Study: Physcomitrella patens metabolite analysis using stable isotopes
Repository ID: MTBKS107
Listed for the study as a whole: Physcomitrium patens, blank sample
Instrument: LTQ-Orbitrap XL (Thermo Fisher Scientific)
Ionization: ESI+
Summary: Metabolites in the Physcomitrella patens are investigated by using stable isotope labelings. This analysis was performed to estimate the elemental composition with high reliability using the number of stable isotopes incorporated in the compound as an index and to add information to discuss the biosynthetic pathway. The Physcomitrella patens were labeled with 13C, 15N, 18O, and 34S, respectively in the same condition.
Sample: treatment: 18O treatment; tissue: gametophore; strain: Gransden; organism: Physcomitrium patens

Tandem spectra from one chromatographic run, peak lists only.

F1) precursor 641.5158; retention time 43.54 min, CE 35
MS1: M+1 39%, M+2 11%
```
623.373[100]
549.424[32]
624.523[32]
337.293[16]
550.526[15]
287.233[11]
567.413[9]
531.511[8]
339.370[7]
285.313[6]
557.407[6]
503.432[5]
529.429[5]
605.467[4]
```

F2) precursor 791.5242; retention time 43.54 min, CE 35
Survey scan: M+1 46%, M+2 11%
```
773.370[100]
772.383[47]
535.491[8]
534.511[7]
497.380[6]
479.507[6]
496.305[4]
650.373[3]
755.374[3]
649.608[2]
```

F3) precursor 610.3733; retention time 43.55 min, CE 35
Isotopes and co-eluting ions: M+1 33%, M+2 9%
```
184.056[100]
551.334[3]
592.335[3]
550.368[2]
```

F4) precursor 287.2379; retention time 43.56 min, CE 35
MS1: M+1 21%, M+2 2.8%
```
269.264[100]
175.139[17]
213.238[9]
187.082[8]
199.157[7]
231.171[6]
149.120[6]
203.248[5]
259.201[5]
229.264[4]
161.179[4]
173.117[4]
215.226[4]
163.210[3]
```

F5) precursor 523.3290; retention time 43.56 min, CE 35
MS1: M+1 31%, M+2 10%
```
504.403[100]
505.347[56]
269.322[36]
361.316[34]
184.101[26]
487.457[16]
287.328[15]
203.159[15]
469.376[12]
185.144[8]
377.328[8]
171.214[8]
431.270[7]
201.200[7]
```

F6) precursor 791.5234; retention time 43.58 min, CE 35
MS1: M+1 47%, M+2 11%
```
773.437[100]
772.476[84]
774.492[33]
771.760[24]
497.455[9]
535.248[8]
479.389[6]
589.312[6]
496.418[6]
650.164[6]
648.879[5]
478.485[4]
754.336[4]
534.307[4]
```

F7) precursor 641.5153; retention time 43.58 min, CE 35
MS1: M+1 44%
```
623.422[100]
549.416[44]
287.199[11]
567.557[11]
337.300[11]
531.447[9]
605.544[6]
285.323[6]
557.450[5]
543.477[5]
515.393[4]
503.418[4]
269.296[4]
475.543[3]
```

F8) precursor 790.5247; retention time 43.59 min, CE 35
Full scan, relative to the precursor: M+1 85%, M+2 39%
```
772.411[100]
771.667[10]
496.369[5]
478.365[5]
589.361[5]
534.360[5]
648.514[2]
649.583[2]
647.671[2]
```

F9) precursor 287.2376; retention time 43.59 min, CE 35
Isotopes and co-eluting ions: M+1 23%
```
269.235[100]
175.122[19]
199.181[7]
149.168[7]
187.180[7]
201.204[6]
229.224[6]
231.222[6]
203.221[5]
259.320[5]
163.177[4]
173.125[3]
215.237[3]
159.166[3]
```

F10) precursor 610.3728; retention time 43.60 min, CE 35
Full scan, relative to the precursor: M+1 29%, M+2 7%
```
184.081[100]
592.450[4]
551.257[4]
550.369[3]
583.233[3]
591.463[2]
```

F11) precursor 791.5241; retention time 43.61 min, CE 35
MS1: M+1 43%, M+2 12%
```
772.501[100]
773.390[93]
774.377[45]
771.692[22]
534.277[10]
496.352[7]
497.374[7]
535.252[6]
479.437[5]
589.289[4]
755.260[4]
691.288[4]
591.405[3]
647.396[3]
```

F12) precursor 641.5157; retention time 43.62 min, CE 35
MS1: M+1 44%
```
623.558[100]
549.522[47]
287.261[14]
337.352[13]
531.556[11]
567.478[10]
557.407[8]
605.535[8]
285.273[7]
622.849[7]
339.373[6]
269.337[6]
529.440[6]
503.466[6]
```

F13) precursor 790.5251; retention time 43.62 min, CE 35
```
772.453[100]
771.709[16]
534.466[9]
496.362[8]
478.409[4]
589.523[4]
649.601[3]
757.419[2]
```

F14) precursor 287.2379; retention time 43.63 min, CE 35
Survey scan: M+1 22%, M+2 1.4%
```
269.208[100]
175.214[17]
213.174[9]
187.190[7]
199.181[6]
259.311[6]
149.150[6]
231.193[5]
215.230[5]
203.242[4]
173.163[3]
229.275[3]
227.245[3]
163.179[3]
```

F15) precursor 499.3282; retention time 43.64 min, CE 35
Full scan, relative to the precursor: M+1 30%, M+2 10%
```
337.294[100]
445.301[61]
481.257[57]
463.268[43]
371.328[25]
263.272[19]
353.361[19]
245.263[13]
389.232[12]
335.267[11]
407.281[10]
427.280[9]
317.347[9]
347.341[8]
```

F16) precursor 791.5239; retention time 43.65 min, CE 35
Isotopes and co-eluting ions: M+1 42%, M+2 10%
```
773.357[100]
772.326[95]
774.475[43]
534.439[10]
535.432[8]
589.356[5]
496.258[5]
497.444[4]
479.534[3]
590.645[2]
478.475[2]
610.797[2]
552.454[2]
708.899[2]
```

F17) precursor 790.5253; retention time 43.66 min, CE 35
```
772.565[100]
771.845[19]
534.444[8]
496.336[8]
648.461[4]
589.474[4]
478.379[3]
552.498[3]
649.560[3]
646.935[2]
```

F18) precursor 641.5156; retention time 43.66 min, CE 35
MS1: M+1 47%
```
623.454[100]
549.495[44]
337.314[11]
287.216[11]
567.478[11]
557.487[9]
531.482[8]
285.337[6]
339.293[6]
605.450[5]
529.454[4]
543.274[4]
489.480[4]
267.269[4]
```

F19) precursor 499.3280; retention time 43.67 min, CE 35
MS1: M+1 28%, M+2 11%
```
337.271[100]
481.188[58]
445.302[44]
463.380[39]
371.384[20]
353.235[16]
263.320[16]
389.336[11]
407.218[10]
335.327[10]
427.377[9]
317.359[7]
329.288[7]
365.246[6]
```

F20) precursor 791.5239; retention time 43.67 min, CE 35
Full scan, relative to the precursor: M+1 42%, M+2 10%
```
774.513[100]
773.765[12]
498.401[6]
480.468[4]
535.236[3]
630.437[2]
```

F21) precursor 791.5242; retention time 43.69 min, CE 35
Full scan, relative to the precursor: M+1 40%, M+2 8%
```
773.441[100]
772.435[78]
774.476[23]
534.328[8]
589.424[6]
535.517[6]
650.503[5]
497.550[5]
757.971[4]
755.262[3]
496.721[3]
754.650[3]
478.416[3]
648.447[3]
```

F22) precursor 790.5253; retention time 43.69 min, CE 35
```
772.389[100]
534.282[6]
771.336[5]
478.486[4]
496.302[4]
589.324[3]
649.567[2]
```

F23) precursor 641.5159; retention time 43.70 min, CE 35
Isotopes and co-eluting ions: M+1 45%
```
623.450[100]
549.488[39]
567.446[13]
337.297[12]
287.275[11]
531.522[8]
557.383[7]
285.297[6]
269.300[5]
543.480[5]
339.345[5]
605.454[5]
503.463[4]
463.386[4]
```

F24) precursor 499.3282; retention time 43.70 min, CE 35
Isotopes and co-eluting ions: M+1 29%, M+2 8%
```
337.330[100]
481.379[52]
445.296[47]
463.301[41]
371.285[23]
353.344[19]
245.277[14]
407.400[13]
335.363[12]
427.286[11]
389.419[11]
317.359[8]
480.748[8]
329.295[7]
```

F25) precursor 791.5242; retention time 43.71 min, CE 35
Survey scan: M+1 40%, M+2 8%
```
774.513[100]
773.566[13]
498.405[8]
535.541[6]
497.303[5]
536.368[5]
480.403[2]
590.259[2]
650.784[2]
```

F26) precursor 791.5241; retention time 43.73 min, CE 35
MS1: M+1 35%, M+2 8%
```
773.412[100]
772.420[73]
774.515[36]
771.605[19]
496.662[7]
589.399[7]
535.413[7]
650.406[6]
534.327[3]
647.466[3]
754.365[3]
628.357[3]
691.156[3]
553.426[2]
```

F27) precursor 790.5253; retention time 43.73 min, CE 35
```
772.508[100]
534.398[11]
771.865[9]
496.374[5]
478.411[5]
771.081[4]
552.133[4]
723.051[2]
589.505[2]
648.192[2]
```

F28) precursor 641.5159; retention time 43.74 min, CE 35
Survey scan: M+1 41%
```
623.488[100]
549.454[38]
337.312[12]
567.490[11]
531.468[10]
287.271[9]
557.392[6]
543.397[6]
285.266[6]
339.331[6]
605.463[5]
503.455[5]
529.451[4]
361.399[4]
```

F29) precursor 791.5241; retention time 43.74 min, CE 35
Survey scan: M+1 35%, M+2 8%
```
774.364[100]
536.300[4]
497.453[3]
590.133[2]
535.396[2]
479.552[2]
480.423[2]
```

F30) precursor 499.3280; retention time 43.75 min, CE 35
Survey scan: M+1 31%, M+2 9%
```
337.220[100]
481.196[70]
445.382[49]
463.290[46]
371.301[22]
353.229[15]
263.299[14]
335.233[13]
407.238[13]
389.319[11]
427.391[11]
305.245[8]
365.331[8]
317.302[8]
```
